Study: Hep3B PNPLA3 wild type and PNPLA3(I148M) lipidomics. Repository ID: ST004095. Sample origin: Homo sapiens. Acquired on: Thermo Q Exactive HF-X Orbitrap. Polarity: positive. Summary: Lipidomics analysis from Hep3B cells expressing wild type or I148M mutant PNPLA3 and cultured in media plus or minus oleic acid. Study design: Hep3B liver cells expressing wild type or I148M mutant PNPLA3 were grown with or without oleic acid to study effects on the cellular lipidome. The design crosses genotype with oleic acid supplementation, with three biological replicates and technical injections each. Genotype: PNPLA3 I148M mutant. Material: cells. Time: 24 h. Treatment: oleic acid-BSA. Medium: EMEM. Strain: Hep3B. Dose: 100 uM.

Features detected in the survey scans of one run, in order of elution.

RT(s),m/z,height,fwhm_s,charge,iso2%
232,584.473,2.7e6,20,1,7
237,540.447,3.4e6,19,1,7
237,524.408,5.8e5,13,-,-
238,352.246,6.4e5,28,1,-
238,520.878,5.4e5,8,-,-
239,546.353,7.6e6,11,1,6
240,496.421,3.1e6,16,1,6
242,676.454,2.9e6,22,1,11
243,357.300,9.3e5,6,1,-
243,738.606,8.4e5,6,1,-
243,339.289,7.5e5,8,1,-
243,735.575,6.8e5,12,1,-
243,341.305,6.0e5,8,1,-
243,265.252,5.7e5,12,1,-
244,379.282,4.7e6,15,1,4
244,452.394,2.1e6,16,1,5
244,743.560,1.3e6,11,1,13
244,504.306,7.4e5,7,1,-
244,761.574,5.8e5,14,1,-
245,550.387,5.7e6,12,1,6
249,408.368,1.5e6,14,1,-
249,391.341,7.3e5,13,1,-
250,508.340,8.4e5,7,1,-
254,364.342,6.5e5,13,1,-
272,430.364,1.4e6,13,1,5
272,228.196,8.3e5,15,1,-
272,538.387,7.0e5,13,1,-
272,408.308,6.5e5,14,1,-
272,226.180,6.2e5,15,1,-
273,431.384,1.2e6,15,1,-
281,508.376,7.0e5,17,1,-
289,466.329,5.3e5,9,1,-
294,510.392,8.4e5,16,-,-
295,628.195,9.7e5,7,1,41
298,538.387,1.4e6,13,-,-
300,431.384,8.3e5,13,1,-
301,430.364,8.5e5,14,1,-
301,228.196,8.0e5,13,1,-
315,746.679,3.8e6,16,1,14
317,429.210,1.2e6,13,1,9
320,284.295,1.6e6,11,1,-
323,424.255,5.4e5,11,1,-
328,740.577,7.1e5,11,-,-
330,704.632,9.4e5,30,1,-
331,723.601,5.2e6,30,1,13
331,739.573,1.5e6,11,-,-
331,288.922,6.6e5,16,-,-
331,352.246,6.3e5,24,1,-
333,666.601,8.1e5,30,1,-
334,745.656,4.3e6,15,-,-
334,746.678,4.0e6,6,1,15
334,725.687,6.6e5,18,-,-
338,435.321,4.7e6,19,1,4
338,438.348,6.9e5,17,-,-
339,450.357,1.5e6,17,-,-
339,422.326,6.7e5,17,1,-
341,868.645,5.8e5,11,2,-
344,437.345,4.7e6,17,-,-
344,464.373,1.5e6,17,1,-
344,464.337,1.8e6,16,1,-
344,520.436,1.3e6,15,-,-
346,787.569,5.5e5,14,1,-
346,438.319,5.4e5,15,1,-
347,819.516,5.0e6,14,1,22
347,209.081,3.5e6,12,1,-
347,279.159,3.2e6,12,1,-
347,408.311,8.3e5,13,1,-
348,413.241,5.5e5,13,-,-
350,451.361,5.9e5,16,-,-
351,783.575,7.1e5,5,1,-
357,393.298,2.9e6,8,1,4
357,416.373,9.9e5,8,1,-
357,371.315,9.3e5,12,1,-
357,388.342,5.7e5,12,1,-
359,578.418,9.9e5,15,1,9
363,552.402,1.2e6,15,1,-
365,536.371,8.4e5,8,1,-
372,739.574,1.1e6,25,1,16
373,745.656,6.5e6,22,-,-
373,723.601,6.5e6,23,1,13
373,746.674,4.5e6,26,1,14
373,665.598,2.0e6,28,1,-
373,482.405,1.7e6,416,-,-
373,683.608,1.7e6,26,1,15
373,275.277,5.5e5,235,-,-
373,718.646,1.3e6,24,1,14
374,699.603,1.4e6,22,1,-
374,527.435,7.3e5,270,-,-
375,614.484,2.3e6,465,1,-
375,725.687,1.5e6,19,1,-
375,702.536,1.4e6,280,1,-
375,926.688,1.1e6,7,2,-
375,790.589,7.1e5,67,-,-
375,623.803,6.3e5,6,3,-
375,302.305,5.5e5,51,1,-
376,367.336,7.9e5,9,1,-
382,401.341,7.9e5,7,1,-
384,955.709,6.6e5,8,2,-
385,702.214,1.4e6,6,1,52
385,643.150,6.4e5,8,3,-
393,984.730,7.0e5,8,2,-
393,662.498,5.7e5,8,3,-
394,570.457,2.6e6,368,1,-
394,658.510,1.9e6,279,-,-
394,739.574,1.2e6,42,-,-
395,723.601,7.3e6,55,1,13
395,703.628,5.0e6,76,1,7
395,759.672,5.7e5,54,-,-
398,745.656,6.9e6,52,-,-
398,682.654,4.9e6,51,1,-
398,526.431,2.4e6,335,-,-
398,725.687,1.6e6,36,-,-
398,312.326,1.2e6,8,1,-
398,740.579,5.9e5,39,-,-
402,483.408,5.3e5,241,-,-
403,681.845,6.0e5,8,3,-
404,726.693,6.7e5,34,-,-
405,494.360,9.8e5,8,1,-
411,701.192,6.3e5,7,3,-
414,859.606,6.0e5,20,-,-
415,463.353,9.1e5,26,-,-
415,538.423,6.8e5,13,1,-
425,760.693,6.1e5,50,1,-
426,441.297,4.0e6,33,1,5
426,419.315,3.6e6,29,1,5
426,464.373,2.2e6,27,1,-
426,457.271,1.1e6,36,1,8
426,482.324,8.2e5,23,-,-
426,746.674,4.4e6,52,1,16
426,729.650,1.3e6,31,-,-
427,774.709,5.7e5,46,1,21
428,352.246,6.2e5,9,1,-
429,665.598,2.5e6,54,1,12
429,683.608,2.3e6,54,1,-
429,730.653,6.7e5,32,-,-
430,699.603,1.6e6,77,1,-
430,718.646,1.5e6,57,1,16
436,360.323,6.5e5,10,1,-
437,338.341,1.9e6,13,1,-
437,470.420,9.1e5,11,1,-
437,492.403,8.4e5,12,-,-
442,217.105,6.3e5,194,-,-
442,647.512,5.5e5,13,1,11
445,297.279,1.5e6,7,1,-
446,344.295,1.3e6,7,1,-
448,776.232,6.9e5,6,1,53
448,729.650,7.4e5,57,1,23
450,884.543,2.8e6,7,1,17
450,385.274,1.7e6,7,1,-
451,746.673,2.7e6,22,1,16
451,867.517,5.9e5,6,1,23
451,722.533,5.6e5,10,1,-
452,745.657,5.4e6,89,-,-
453,725.688,1.1e6,24,1,10
454,606.449,1.5e6,13,1,7
456,564.402,1.1e6,7,1,6
457,673.528,2.1e6,13,1,11
459,774.564,6.8e5,15,1,-
466,538.387,5.9e5,7,1,-
476,836.544,7.0e5,7,1,-
483,720.517,6.4e5,13,1,-
489,661.528,1.3e6,11,1,10
495,676.491,6.4e5,22,1,9
495,822.564,5.7e5,15,1,-
496,798.564,9.3e5,20,1,-
497,722.533,5.2e5,13,1,-
505,776.578,1.7e6,17,1,12
505,746.672,1.5e6,22,-,-
505,719.570,1.1e6,14,1,-
505,748.547,6.1e5,33,1,-
505,824.579,5.9e5,42,1,-
509,687.543,8.9e5,21,-,-
513,874.544,5.4e5,5,1,-
514,752.522,3.0e6,13,1,-
514,850.251,6.5e5,6,1,70
517,717.554,2.3e6,10,1,-
517,469.365,1.1e6,7,1,6
518,429.373,1.7e6,8,-,-
518,430.379,1.0e6,8,1,9
518,271.151,7.4e5,213,-,-
518,448.391,5.7e5,9,1,-
519,679.575,1.4e6,23,1,-
525,566.454,1.2e6,19,-,-
527,702.649,8.0e5,24,-,-
527,812.543,6.7e5,7,1,-
527,520.434,5.8e5,9,1,-
528,658.596,2.0e6,26,-,-
528,498.451,5.5e5,9,1,-
529,1022.662,7.9e5,6,1,22
529,674.619,6.5e5,26,-,-
530,746.672,2.1e6,36,-,-
530,736.490,1.0e6,7,1,14
530,874.544,5.3e5,6,1,-
532,657.593,4.5e6,26,-,-
532,639.582,1.2e6,25,1,12
533,659.600,6.1e5,24,-,-
533,638.627,6.0e5,25,1,-
533,352.246,5.7e5,65,-,-
535,712.527,6.8e5,9,-,-
535,290.269,5.4e5,241,1,-
